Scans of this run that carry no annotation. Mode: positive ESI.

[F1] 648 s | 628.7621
|| m/e || Abund ||
|| 628.7637 || 1000 ||
|| 622.4238 || 39 ||
|| 563.3765 || 76 ||
|| 554.3696 || 47 ||
|| 505.3376 || 88 ||
|| 467.3014 || 51 ||
|| 447.2957 || 94 ||
|| 409.2715 || 41 ||
|| 389.2473 || 50 ||
|| 380.2489 || 55 ||
|| 365.1080 || 67 ||
|| 313.1953 || 44 ||
|| 233.1783 || 64 ||
|| 175.1333 || 94 ||

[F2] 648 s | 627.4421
|| m/e || Abund ||
|| 622.4103 || 442 ||
|| 621.4150 || 1000 ||
|| 563.3789 || 650 ||
|| 505.3314 || 938 ||
|| 496.3282 || 451 ||
|| 467.8033 || 416 ||
|| 467.3150 || 496 ||
|| 447.2927 || 597 ||
|| 438.2911 || 620 ||
|| 409.2667 || 438 ||
|| 389.2500 || 704 ||
|| 380.2461 || 699 ||
|| 365.1085 || 655 ||
|| 117.0909 || 544 ||

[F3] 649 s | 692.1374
|| m/e || Abund ||
|| 692.1390 || 1000 ||
|| 679.4769 || 68 ||
|| 621.4183 || 67 ||
|| 525.3508 || 62 ||
|| 521.3263 || 71 ||
|| 446.2836 || 86 ||
|| 438.2960 || 72 ||
|| 417.2695 || 155 ||
|| 359.2231 || 60 ||
|| 175.1337 || 114 ||
|| 117.0906 || 129 ||
|| 87.0475 || 64 ||

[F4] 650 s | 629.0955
|| m/e || Abund ||
|| 629.0961 || 1000 ||
|| 621.4167 || 66 ||
|| 563.3683 || 75 ||
|| 506.3361 || 52 ||
|| 505.3401 || 59 ||
|| 467.3116 || 45 ||
|| 447.2920 || 128 ||
|| 438.2930 || 45 ||
|| 389.2488 || 68 ||
|| 380.2471 || 66 ||
|| 371.2365 || 42 ||
|| 365.1064 || 64 ||
|| 351.2244 || 42 ||
|| 117.0906 || 95 ||

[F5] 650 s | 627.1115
|| m/e || Abund ||
|| 624.0441 || 455 ||
|| 622.4249 || 380 ||
|| 563.3712 || 669 ||
|| 506.3365 || 376 ||
|| 505.3408 || 409 ||
|| 496.8318 || 376 ||
|| 467.8186 || 364 ||
|| 467.3070 || 413 ||
|| 447.2926 || 1000 ||
|| 438.7864 || 446 ||
|| 429.2856 || 393 ||
|| 409.2672 || 723 ||
|| 389.2522 || 413 ||
|| 365.1085 || 496 ||

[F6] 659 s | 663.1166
|| m/e || Abund ||
|| 663.1166 || 1000 ||
|| 661.5029 || 121 ||
|| 660.5353 || 51 ||
|| 608.3959 || 52 ||
|| 549.3679 || 42 ||
|| 491.3144 || 60 ||
|| 467.3066 || 57 ||
|| 460.2988 || 46 ||
|| 447.2955 || 61 ||
|| 409.2599 || 44 ||
|| 402.2558 || 45 ||
|| 371.2524 || 44 ||
|| 365.1001 || 49 ||
|| 219.1567 || 48 ||

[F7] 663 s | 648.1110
|| m/e || Abund ||
|| 648.1077 || 1000 ||
|| 621.4125 || 58 ||
|| 563.3737 || 58 ||
|| 554.3705 || 58 ||
|| 505.3371 || 84 ||
|| 496.3180 || 64 ||
|| 467.3067 || 52 ||
|| 447.2981 || 78 ||
|| 409.2687 || 55 ||
|| 389.2558 || 58 ||
|| 380.2480 || 63 ||
|| 351.2293 || 74 ||
|| 313.1953 || 61 ||
|| 117.0928 || 53 ||

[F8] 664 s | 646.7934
|| m/e || Abund ||
|| 621.4256 || 708 ||
|| 563.3879 || 829 ||
|| 506.3473 || 560 ||
|| 505.3308 || 548 ||
|| 496.3307 || 1000 ||
|| 487.3212 || 548 ||
|| 467.3119 || 857 ||
|| 447.2940 || 989 ||
|| 409.2591 || 531 ||
|| 390.2537 || 486 ||
|| 389.2499 || 600 ||
|| 380.2431 || 509 ||
|| 365.1115 || 486 ||
|| 175.1314 || 554 ||

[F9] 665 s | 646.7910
|| m/e || Abund ||
|| 622.4116 || 718 ||
|| 621.4142 || 1000 ||
|| 505.3278 || 702 ||
|| 496.3311 || 410 ||
|| 467.8129 || 526 ||
|| 447.2912 || 936 ||
|| 438.2927 || 776 ||
|| 389.2483 || 915 ||
|| 380.2454 || 590 ||
|| 351.2225 || 526 ||

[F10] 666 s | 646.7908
|| m/e || Abund ||
|| 621.4025 || 600 ||
|| 563.3770 || 594 ||
|| 505.3358 || 739 ||
|| 447.2964 || 756 ||
|| 438.2911 || 939 ||
|| 429.2834 || 533 ||
|| 409.2634 || 589 ||
|| 389.2523 || 1000 ||
|| 380.2505 || 494 ||

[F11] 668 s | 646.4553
|| m/e || Abund ||
|| 646.4631 || 952 ||
|| 621.4239 || 540 ||
|| 505.3328 || 706 ||
|| 448.3010 || 620 ||
|| 447.2921 || 1000 ||
|| 409.2737 || 690 ||
|| 389.2466 || 455 ||
|| 380.2431 || 545 ||

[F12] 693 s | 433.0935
|| m/e || Abund ||
|| 431.2660 || 34 ||
|| 366.1073 || 153 ||
|| 365.1059 || 1000 ||
|| 204.0578 || 40 ||
|| 203.0539 || 379 ||
|| 185.0420 || 57 ||
|| 104.9945 || 32 ||

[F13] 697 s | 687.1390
|| m/e || Abund ||
|| 687.1372 || 1000 ||
|| 685.4514 || 112 ||
|| 679.4619 || 63 ||
|| 563.3790 || 83 ||
|| 525.3583 || 51 ||
|| 495.3184 || 54 ||
|| 467.3146 || 79 ||
|| 438.8024 || 81 ||
|| 438.3028 || 80 ||
|| 409.2683 || 57 ||
|| 389.2515 || 57 ||
|| 186.1258 || 76 ||

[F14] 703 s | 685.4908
|| m/e || Abund ||
|| 622.4233 || 609 ||
|| 467.3169 || 594 ||
|| 447.2929 || 558 ||
|| 409.7697 || 565 ||
|| 409.2741 || 1000 ||
|| 389.2455 || 681 ||
|| 371.2416 || 551 ||
|| 351.2257 || 623 ||
|| 157.1224 || 602 ||

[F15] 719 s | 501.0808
|| m/e || Abund ||
|| 366.1094 || 147 ||
|| 365.1063 || 1000 ||
|| 204.0555 || 49 ||
|| 203.0515 || 234 ||
|| 185.0441 || 123 ||

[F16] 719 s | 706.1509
|| m/e || Abund ||
|| 706.1522 || 632 ||
|| 704.5483 || 49 ||
|| 703.5496 || 67 ||
|| 679.4548 || 45 ||
|| 563.3734 || 38 ||
|| 505.3380 || 32 ||
|| 496.3306 || 40 ||
|| 447.2922 || 58 ||
|| 438.7920 || 42 ||
|| 438.2884 || 57 ||
|| 409.2644 || 34 ||
|| 366.1115 || 91 ||
|| 365.1060 || 1000 ||
|| 203.0512 || 39 ||

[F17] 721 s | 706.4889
|| m/e || Abund ||
|| 706.4890 || 573 ||
|| 704.5482 || 35 ||
|| 703.5460 || 51 ||
|| 525.3477 || 34 ||
|| 496.3292 || 43 ||
|| 438.7929 || 34 ||
|| 438.2923 || 38 ||
|| 389.2531 || 40 ||
|| 367.1115 || 36 ||
|| 366.1131 || 102 ||
|| 365.1060 || 1000 ||
|| 226.9475 || 33 ||
|| 203.0538 || 68 ||

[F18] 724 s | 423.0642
|| m/e || Abund ||
|| 421.2283 || 43 ||
|| 366.1094 || 138 ||
|| 365.1058 || 1000 ||
|| 221.0624 || 30 ||
|| 204.0588 || 30 ||
|| 203.0525 || 494 ||
|| 185.0422 || 160 ||
|| 158.9647 || 44 ||

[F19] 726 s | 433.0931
|| m/e || Abund ||
|| 367.1094 || 44 ||
|| 366.1093 || 160 ||
|| 365.1057 || 1000 ||
|| 203.0526 || 445 ||
|| 185.0423 || 165 ||

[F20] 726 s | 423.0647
|| m/e || Abund ||
|| 367.1089 || 33 ||
|| 366.1093 || 101 ||
|| 365.1072 || 1000 ||
|| 204.0542 || 57 ||
|| 203.0526 || 539 ||
|| 185.0437 || 155 ||

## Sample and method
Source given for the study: food metagenome
Acquired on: maXis
Preparation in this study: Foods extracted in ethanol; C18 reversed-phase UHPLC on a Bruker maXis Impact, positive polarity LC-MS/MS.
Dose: 1x dilution
Extract: ethanol
Method: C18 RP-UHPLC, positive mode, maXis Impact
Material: food
Title: FOOD Project - Plate 1
